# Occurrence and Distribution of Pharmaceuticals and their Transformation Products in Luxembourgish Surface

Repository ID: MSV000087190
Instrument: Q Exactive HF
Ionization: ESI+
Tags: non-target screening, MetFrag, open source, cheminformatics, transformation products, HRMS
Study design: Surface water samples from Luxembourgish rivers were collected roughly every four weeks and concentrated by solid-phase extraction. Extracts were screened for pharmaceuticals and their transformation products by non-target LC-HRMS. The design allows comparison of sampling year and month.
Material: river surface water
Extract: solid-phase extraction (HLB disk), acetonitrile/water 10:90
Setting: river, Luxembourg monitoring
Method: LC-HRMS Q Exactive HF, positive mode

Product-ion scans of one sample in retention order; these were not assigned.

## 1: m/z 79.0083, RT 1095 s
# m/e,Abundance
61.0108,34
62.0187,9
62.9901,4
63.9979,100

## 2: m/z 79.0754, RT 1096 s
# m/e,Abundance
61.0108,35
62.0186,8
62.9901,4
63.9979,100

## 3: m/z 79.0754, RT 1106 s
# m/e,Abundance
61.0109,34
62.0187,9
62.9901,3
63.9979,100

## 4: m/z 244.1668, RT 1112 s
# m/e,Abundance
107.1256,4
113.0346,6
188.1156,4
200.0667,6
216.1383,11
229.0972,9
244.1669,100

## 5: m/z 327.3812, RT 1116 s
# m/e,Abundance
153.0700,2
226.0965,10
227.1043,7
233.0363,3
251.0465,1
258.0861,2
327.3811,100

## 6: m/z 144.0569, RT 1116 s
# m/e,Abundance
115.0543,3
116.0578,4
116.0622,7
128.0622,10
129.0655,100
142.0735,5
144.0572,78

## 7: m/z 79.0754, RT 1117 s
# m/e,Abundance
61.0108,35
62.0187,8
62.9901,4
63.9979,100

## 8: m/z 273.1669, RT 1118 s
# m/e,Abundance
105.0700,3
143.0856,3
155.0856,2
157.1013,2
169.1013,9
171.0806,4
171.1169,2
181.1013,4
185.1326,11
195.1170,29
197.1327,3
213.1275,100
223.1118,2
227.1433,2
227.1795,6
241.1222,1
255.1380,2
255.1744,2
273.1670,20

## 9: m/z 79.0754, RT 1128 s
# m/e,Abundance
61.0108,34
62.0187,9
62.9901,4
63.9979,100

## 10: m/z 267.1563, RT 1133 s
# m/e,Abundance
81.0700,4
83.0855,4
95.0857,8
107.0857,3
109.1014,5
119.0858,3
121.1011,4
123.1169,3
133.1012,3
147.1172,3
169.1012,4
171.1169,3
183.1171,4
197.1328,4
207.1164,4
207.1746,3
211.1481,4
217.1954,5
221.1329,5
223.1478,3
225.1271,7
225.1639,3
235.1700,5
239.1428,3
249.1269,4
249.1637,5
249.1855,4
267.1570,100

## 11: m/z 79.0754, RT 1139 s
# m/e,Abundance
61.0108,34
62.0186,8
62.9901,4
63.9979,100

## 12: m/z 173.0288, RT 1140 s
# m/e,Abundance
101.0600,1
111.0442,3
116.9663,5
117.0700,1
130.9819,9
131.0856,5
141.0026,1
144.9976,10
145.1013,5
155.0705,3
156.9976,6
158.1093,1
159.0133,100
171.0133,1
173.0290,26

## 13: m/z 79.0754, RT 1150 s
# m/e,Abundance
61.0108,34
62.0186,8
62.9901,3
63.9979,100

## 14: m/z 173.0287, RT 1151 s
# m/e,Abundance
80.9452,1
101.0598,1
111.0442,3
116.9663,5
117.0701,1
129.0548,1
130.9820,9
131.0857,4
141.0026,1
144.9977,9
145.1013,4
154.9821,1
155.0704,3
156.9976,6
159.0133,100
173.0290,26

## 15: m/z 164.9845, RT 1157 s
# m/e,Abundance
68.9823,2
81.0700,2
86.9928,6
88.9688,1
90.9481,2
91.0243,2
95.0857,3
101.0085,15
104.9635,7
105.0035,11
105.0702,2
109.1013,4
118.9795,2
119.0191,100
119.0857,4
122.9740,2
123.0141,3
123.0806,3
123.1168,1
132.9587,2
133.0287,4
133.0347,33
137.0297,28
137.0965,3
147.0808,2
147.1171,4
150.9693,2
151.0453,10

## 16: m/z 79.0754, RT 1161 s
# m/e,Abundance
61.0108,34
62.0186,8
62.9901,4
63.9979,100

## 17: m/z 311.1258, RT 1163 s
# m/e,Abundance
57.0701,3
62.9820,2
69.0700,3
71.0856,2
81.0698,3
83.0856,2
85.1014,1
95.0856,5
97.0649,1
97.1013,2
109.1013,3
119.0856,1
121.1014,2
133.1011,1
135.1168,1
142.9387,100
147.1172,1
159.1173,1
169.1012,1
195.1173,1
197.1326,2
209.1329,2
227.1179,3
251.1795,1
265.1950,2
293.1535,1
293.1899,4
311.1263,36

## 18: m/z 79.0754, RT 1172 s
# m/e,Abundance
61.0109,34
62.0187,8
62.9901,4
63.9979,100

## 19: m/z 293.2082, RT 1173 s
# m/e,Abundance
56.9601,3
57.0702,4
69.0700,3
71.0493,3
71.0856,4
81.0699,8
93.0699,3
95.0857,6
107.0854,3
109.1013,5
119.0858,4
123.0242,7
123.1169,4
133.1014,3
135.1171,3
149.0232,5
149.1326,5
163.0575,3
201.2482,3
243.2112,5
247.1485,3
247.2057,5
261.1472,3
261.1823,5
269.8840,4
275.1630,3
275.1999,5
293.2094,100

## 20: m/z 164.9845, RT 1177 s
# m/e,Abundance
67.0544,1
68.9824,4
81.0701,1
86.9928,5
91.0241,2
95.0494,2
95.0856,2
101.0085,14
104.9636,6
105.0035,12
105.0699,1
107.0856,2
108.9790,1
109.1015,3
118.9799,1
119.0191,100
119.0860,2
122.9743,2
123.0141,2
123.0805,2
123.1173,2
132.9583,2
133.0348,28
137.0297,26
147.0808,2
147.1169,2
150.9691,1
151.0453,9

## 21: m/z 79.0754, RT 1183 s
# m/e,Abundance
61.0109,34
62.0187,9
62.9901,3
63.9979,100

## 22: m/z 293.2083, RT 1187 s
# m/e,Abundance
57.0701,4
61.9815,3
62.9819,3
69.0701,5
71.0856,3
95.0857,6
97.0648,4
97.1016,3
107.0858,6
109.1013,4
123.1165,4
124.1330,3
133.1020,4
137.1328,3
146.1817,3
149.0237,6
151.1120,9
191.0898,5
237.8513,3
243.2112,7
244.7907,3
261.1460,4
275.1461,4
275.2003,6
280.2981,3
293.2094,100

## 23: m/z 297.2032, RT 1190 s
# m/e,Abundance
55.0474,5
57.0701,6
67.0295,5
68.8792,6
80.9478,5
96.9385,5
103.0972,5
107.0858,8
123.0132,5
145.1013,8
237.1643,7
241.1583,6
251.1800,10
279.1751,11
297.2041,100

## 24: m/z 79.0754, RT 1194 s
# m/e,Abundance
61.0108,34
62.0187,8
62.9901,3
63.9979,100

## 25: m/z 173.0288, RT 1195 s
# m/e,Abundance
111.0442,3
116.9663,4
129.0551,1
130.9820,9
131.0856,3
141.0030,1
144.9977,8
145.1014,2
154.9822,1
155.0704,2
156.9977,6
159.0134,100
173.0292,26

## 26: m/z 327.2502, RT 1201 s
# m/e,Abundance
89.0597,1
95.0856,1
144.9341,1
208.9824,1
309.2216,1
327.2504,100

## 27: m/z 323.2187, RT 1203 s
# m/e,Abundance
62.9820,5
66.0464,4
69.0701,4
82.9343,4
95.0858,5
110.0337,4
135.1169,4
161.1324,4
214.0092,4
239.9943,4
282.7245,4
291.1928,7
305.1911,4
323.2191,100

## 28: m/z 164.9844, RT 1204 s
# m/e,Abundance
68.9823,4
83.0583,1
86.9928,5
91.0243,2
95.0858,2
97.9339,1
101.0086,18
104.9634,4
105.0034,11
109.1016,1
118.9793,1
119.0191,100
119.0858,1
122.9740,2
123.0139,2
123.0810,1
133.0347,34
137.0297,29
137.0964,1
150.9691,1
151.0454,9
164.9848,2

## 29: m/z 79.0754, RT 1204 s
# m/e,Abundance
61.0109,34
62.0187,8
62.9901,4
63.9979,100

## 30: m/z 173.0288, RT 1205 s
# m/e,Abundance
101.0602,1
111.0443,2
116.9663,4
130.9821,9
131.0856,3
141.0031,1
144.9977,9
145.1014,1
154.9819,1
155.0706,2
156.9977,6
159.0134,100
171.0137,1
173.0291,29
